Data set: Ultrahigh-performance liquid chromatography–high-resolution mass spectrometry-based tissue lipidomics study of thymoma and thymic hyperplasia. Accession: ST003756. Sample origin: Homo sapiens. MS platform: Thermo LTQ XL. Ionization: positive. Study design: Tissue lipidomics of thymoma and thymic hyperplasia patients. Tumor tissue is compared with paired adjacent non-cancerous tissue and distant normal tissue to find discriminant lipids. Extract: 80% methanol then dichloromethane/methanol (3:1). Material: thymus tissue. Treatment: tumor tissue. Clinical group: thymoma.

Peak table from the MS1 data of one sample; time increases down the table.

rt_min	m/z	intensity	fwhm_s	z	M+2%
0.93	556.440	7.9e4	5	1	-
0.93	1031.602	6.7e4	9	1	-
0.93	426.356	6.5e4	4	1	-
0.93	286.310	5.3e4	7	-	-
0.93	496.326	5.1e4	6	-	-
0.93	1057.622	3.9e4	5	1	-
0.93	1023.638	3.0e4	5	1	-
0.93	384.346	2.5e4	18	1	-
0.93	570.455	2.2e4	8	-	-
0.93	614.481	1.6e4	7	-	-
0.93	496.296	1.4e4	5	-	-
0.93	312.325	1.3e4	6	-	-
0.93	399.394	1.2e4	5	-	-
0.93	242.284	1.2e4	5	-	-
0.93	654.329	1.1e4	6	-	-
0.93	577.369	9.1e3	5	-	-
0.93	506.345	6.8e3	5	-	-
0.93	566.302	6.3e3	5	-	-
0.93	320.257	5.8e3	10	-	-
0.95	352.320	2.9e4	6	1	-
0.95	568.277	1.4e4	6	-	-
0.95	336.325	1.3e4	4	-	-
0.95	429.403	1.2e4	12	-	-
0.95	489.317	1.0e4	6	-	-
0.95	504.343	9.0e3	6	-	-
0.95	452.371	6.5e3	10	-	-
0.96	1059.638	7.7e4	6	1	22
0.96	444.367	6.9e4	5	1	-
0.96	311.305	5.0e4	6	1	-
0.96	534.293	4.7e4	5	1	-
0.96	518.320	3.0e4	6	1	-
0.96	1051.668	2.9e4	5	1	-
0.96	552.304	2.7e4	4	-	-
0.96	339.336	2.6e4	6	1	-
0.96	991.667	2.5e4	6	-	-
0.96	983.607	2.3e4	6	-	-
0.96	355.331	2.2e4	6	-	-
0.96	295.274	2.0e4	6	-	-
0.96	478.325	1.7e4	6	-	-
0.96	600.285	1.6e4	6	1	-
0.96	560.309	1.6e4	5	-	-
0.96	1017.683	1.5e4	5	-	-
0.96	397.378	1.5e4	5	-	-
0.96	124.086	1.4e4	6	-	-
0.96	594.374	1.3e4	7	-	-
0.96	429.248	1.0e4	9	-	-
0.96	1007.607	1.0e4	6	-	-
0.96	132.582	9.7e3	5	-	-
0.96	547.434	7.7e3	6	-	-
0.96	353.351	6.0e3	7	-	-
0.96	228.232	5.9e3	4	-	-
0.96	399.357	5.6e3	4	-	-
0.98	975.637	3.6e4	5	1	-
0.98	326.305	2.3e4	6	-	-
0.98	314.269	1.7e4	5	-	-
0.98	441.331	1.7e4	6	-	-
0.98	497.330	1.6e4	5	-	-
0.98	186.043	1.0e4	17	-	-
0.98	504.337	1.0e4	8	-	-
0.98	949.621	9.0e3	6	-	-
0.98	445.290	8.7e3	6	-	-
0.98	440.347	6.7e3	6	-	-
0.98	955.575	6.4e3	7	-	-
0.99	1009.622	7.1e4	5	1	14
0.99	282.279	6.0e4	9	-	-
0.99	526.429	2.2e4	8	-	-
0.99	196.805	2.1e4	8	-	-
0.99	419.292	2.0e4	6	-	-
0.99	1001.654	1.4e4	6	1	-
0.99	518.263	9.7e3	5	-	-
0.99	408.367	9.2e3	6	-	-
0.99	666.430	7.3e3	6	-	-
0.99	120.065	6.8e3	9	-	-
1.01	254.248	7.1e4	5	-	-
1.01	534.449	4.5e4	5	1	-
1.01	352.295	3.6e4	6	-	-
1.01	556.337	3.6e4	7	1	-
1.01	959.606	3.0e4	5	1	-
1.01	482.403	2.7e4	8	1	-
1.01	322.274	1.4e4	6	-	-
1.01	933.590	1.4e4	6	-	-
1.01	550.270	1.0e4	6	-	-
1.01	284.240	8.4e3	6	-	-
1.01	397.305	6.7e3	6	-	-
1.01	393.258	5.9e3	5	-	-
1.01	306.300	5.6e3	10	-	-
1.02	336.310	8.3e4	6	1	-
1.02	533.502	5.5e4	4	1	-
1.02	438.377	2.8e4	7	1	-
1.02	598.376	1.9e4	6	1	-
1.02	981.590	1.4e4	8	1	-
1.02	480.340	1.2e4	7	-	-
1.02	364.341	1.1e4	6	-	-
1.02	399.320	9.2e3	7	-	-
1.02	256.175	8.6e3	14	-	-
1.02	319.283	8.3e3	4	-	-
1.02	350.305	7.2e3	8	-	-
1.02	328.320	7.1e3	11	-	-
1.04	128.070	8.1e4	7	-	-
1.04	402.393	6.4e4	5	1	-
